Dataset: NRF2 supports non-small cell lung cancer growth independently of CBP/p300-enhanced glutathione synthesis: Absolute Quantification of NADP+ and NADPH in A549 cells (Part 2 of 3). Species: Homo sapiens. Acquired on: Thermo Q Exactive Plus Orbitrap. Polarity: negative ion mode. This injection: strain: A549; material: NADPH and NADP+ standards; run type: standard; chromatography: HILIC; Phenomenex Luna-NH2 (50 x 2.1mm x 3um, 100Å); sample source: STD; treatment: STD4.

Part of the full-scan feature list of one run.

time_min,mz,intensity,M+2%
11.08,299.013,3.5e4,-
11.09,141.012,3.2e5,-
11.09,60.020,4.0e4,-
11.10,216.979,3.0e4,-
11.10,156.944,1.0e6,-
11.10,132.982,4.5e5,-
11.10,154.956,3.8e4,-
11.10,172.969,2.6e4,-
11.11,154.942,1.2e5,-
11.11,172.950,8.4e4,-
11.12,175.043,1.1e6,-
11.12,73.030,4.5e5,-
11.12,76.970,3.4e5,-
11.12,172.950,7.6e4,-
11.13,156.057,3.8e5,-
11.13,202.030,2.7e4,-
11.14,175.043,1.2e6,-
11.14,99.007,2.3e5,-
11.14,172.966,6.6e4,-
11.14,132.982,4.2e5,-
11.14,216.986,4.6e4,-
11.15,61.988,1.3e6,-
11.15,94.981,1.2e6,-
11.15,76.970,3.4e5,-
11.15,172.081,3.4e4,-
11.16,350.860,2.9e4,-
11.18,216.980,2.8e4,-
11.18,156.057,6.1e5,-
11.18,141.012,3.2e5,-
11.18,173.962,3.4e4,-
11.19,76.970,3.6e5,-
11.19,141.013,3.0e5,-
11.19,410.083,8.5e4,-
11.19,99.007,2.7e5,-
11.21,154.942,1.1e5,-
11.22,94.981,1.3e6,-
11.22,154.941,1.3e5,-
11.22,154.958,2.6e4,-
11.23,73.030,5.1e5,-
11.23,76.970,3.8e5,-
11.23,173.962,4.0e4,-
11.24,141.012,3.6e5,-
11.24,216.983,2.7e4,-
11.25,173.962,2.9e4,-
11.26,156.057,1.4e6,-
11.26,99.007,3.3e5,-
11.26,172.080,9.8e4,-
11.27,173.962,3.3e4,-
11.28,143.021,3.9e5,-
11.28,172.951,8.0e4,-
11.30,156.944,1.1e6,-
11.30,76.970,3.8e5,-
11.31,172.965,7.0e4,-
11.31,172.081,1.3e5,-
11.32,132.982,3.8e5,-
11.33,99.007,3.3e5,-
11.33,172.081,1.6e5,-
11.34,143.021,4.5e5,-
11.35,82.003,2.7e4,-
11.36,116.929,4.5e5,-
11.36,132.982,3.7e5,-
11.36,156.944,1.2e6,-
11.36,585.283,2.6e4,-
11.37,76.970,4.1e5,-
11.38,540.282,5.5e4,-
11.38,269.185,3.4e4,-
11.40,99.007,3.5e5,-
11.40,599.300,2.7e5,-
11.40,172.950,7.6e4,-
11.41,156.944,1.1e6,-
11.41,132.982,3.6e5,-
11.41,600.303,1.0e5,-
11.42,539.278,1.5e5,-
11.42,141.012,4.6e5,-
11.43,99.007,3.6e5,-
11.48,76.970,4.3e5,-
